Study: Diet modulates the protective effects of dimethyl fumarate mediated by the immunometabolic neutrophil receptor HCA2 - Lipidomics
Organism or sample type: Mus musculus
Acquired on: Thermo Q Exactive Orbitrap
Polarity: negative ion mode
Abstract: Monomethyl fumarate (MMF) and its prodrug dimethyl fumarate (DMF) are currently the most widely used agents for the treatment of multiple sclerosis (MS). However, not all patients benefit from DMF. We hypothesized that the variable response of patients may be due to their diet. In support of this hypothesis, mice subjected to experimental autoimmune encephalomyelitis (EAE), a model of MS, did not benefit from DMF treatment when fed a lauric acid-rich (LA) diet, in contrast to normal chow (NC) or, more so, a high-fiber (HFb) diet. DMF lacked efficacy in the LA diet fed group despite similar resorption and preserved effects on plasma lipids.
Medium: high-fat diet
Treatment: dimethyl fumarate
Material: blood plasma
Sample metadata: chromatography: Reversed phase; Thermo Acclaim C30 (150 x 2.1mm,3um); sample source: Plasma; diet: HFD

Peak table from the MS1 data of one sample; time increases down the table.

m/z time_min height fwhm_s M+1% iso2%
1172.564 16.21 4.9e4 11 - -
1182.614 16.21 4.4e4 8 - -
1352.524 16.21 4.1e4 13 - -
1240.549 16.21 4.1e4 9 - -
1585.517 16.21 3.7e4 12 - -
828.697 16.25 6.4e5 9 53 14
942.690 16.25 2.4e5 9 59 14
678.607 16.25 2.4e5 9 43 20
864.675 16.25 2.2e5 9 44 37
632.601 16.25 1.5e5 9 52 -
872.680 16.25 1.5e5 9 - -
894.664 16.25 1.2e5 19 59 -
738.891 16.25 1.1e5 35 - -
891.693 16.25 1.1e5 9 64 -
1010.677 16.25 8.6e4 9 58 -
668.579 16.25 6.6e4 11 - -
695.598 16.25 6.3e4 11 40 -
996.748 16.25 6.0e4 16 59 -
698.876 16.25 4.2e4 28 - -
311.203 16.25 4.1e4 29 - -
1028.548 16.25 3.7e4 9 - -
856.606 16.25 3.5e4 32 - -
756.595 16.29 3.2e5 14 44 -
693.550 16.29 1.5e5 9 46 -
833.626 16.29 1.2e5 18 - -
824.582 16.29 7.0e4 12 68 -
466.939 16.29 5.0e4 79 - -
1056.744 16.29 4.8e4 16 79 -
942.854 16.29 4.7e4 29 - -
892.569 16.29 4.1e4 11 - -
512.802 16.31 8.0e4 28 - -
1187.755 16.31 4.1e4 29 - -
1510.942 16.34 6.9e4 12 91 40
352.855 16.34 5.0e4 18 - -
922.696 16.39 3.6e5 22 56 12
784.627 16.39 1.8e5 13 32 -
830.595 16.39 1.4e5 81 - -
820.649 16.39 1.3e5 22 49 15
714.846 16.39 8.3e4 31 - -
990.683 16.39 6.8e4 16 60 -
778.581 16.39 5.6e4 16 - -
1058.671 16.39 4.7e4 20 61 -
850.565 16.39 3.9e4 26 - -
874.599 16.42 2.1e5 13 49 -
602.916 16.42 1.6e5 37 - -
942.587 16.42 1.1e5 13 54 -
578.871 16.42 9.5e4 32 - -
1010.575 16.42 9.3e4 13 53 -
1078.563 16.42 7.3e4 10 60 -
1146.550 16.42 5.1e4 11 57 -
1086.733 16.42 4.6e4 7 64 -
673.878 16.42 4.2e4 32 - -
723.598 16.42 3.7e4 7 - -
632.927 16.42 3.6e4 31 - -
588.900 16.45 3.8e5 41 15 -
732.595 16.45 2.0e5 13 50 -
682.639 16.45 1.1e5 11 48 -
1018.747 16.45 1.0e5 11 69 87
728.645 16.45 7.3e4 10 45 -
800.584 16.45 5.4e4 11 - -
972.741 16.45 5.0e4 11 59 -
1214.536 16.45 4.6e4 9 49 -
678.643 16.45 4.5e4 11 - -
834.642 16.48 5.6e5 13 57 16
724.876 16.48 2.0e5 35 13 -
1163.755 16.48 1.7e5 18 59 25
902.631 16.48 1.3e5 13 69 -
970.617 16.48 7.8e4 13 - -
874.868 16.48 6.5e4 29 - -
1038.604 16.48 6.2e4 10 - -
782.836 16.48 5.5e4 62 - -
1106.592 16.48 5.0e4 10 - -
657.891 16.48 4.2e4 31 - -
1174.580 16.48 3.9e4 10 - -
630.888 16.48 3.9e4 29 - -
728.862 16.48 3.7e4 28 - -
390.375 16.48 3.7e4 8 - -
520.912 16.51 3.2e5 41 11 -
885.710 16.51 2.5e5 14 56 -
736.649 16.51 2.3e5 10 54 -
810.519 16.51 2.3e5 12 39 36
808.522 16.51 2.0e5 12 58 -
792.864 16.51 1.6e5 32 - -
791.540 16.51 1.6e5 10 60 -
940.801 16.51 1.4e5 10 54 -
774.561 16.51 1.2e5 10 50 66
774.529 16.51 1.2e5 10 44 -
706.638 16.51 1.1e5 10 54 -
860.852 16.51 9.2e4 31 - -
928.840 16.51 7.1e4 28 - -
953.698 16.51 6.0e4 12 66 -
1234.525 16.51 5.8e4 10 - -
769.649 16.51 5.6e4 10 - -
537.902 16.51 4.9e4 31 - -
728.540 16.51 4.8e4 10 - -
1302.511 16.51 4.4e4 8 - -
1185.736 16.51 3.8e4 15 - -
765.627 16.51 3.5e4 13 - -
826.680 16.55 4.6e5 11 55 -
872.681 16.55 4.4e5 29 52 -
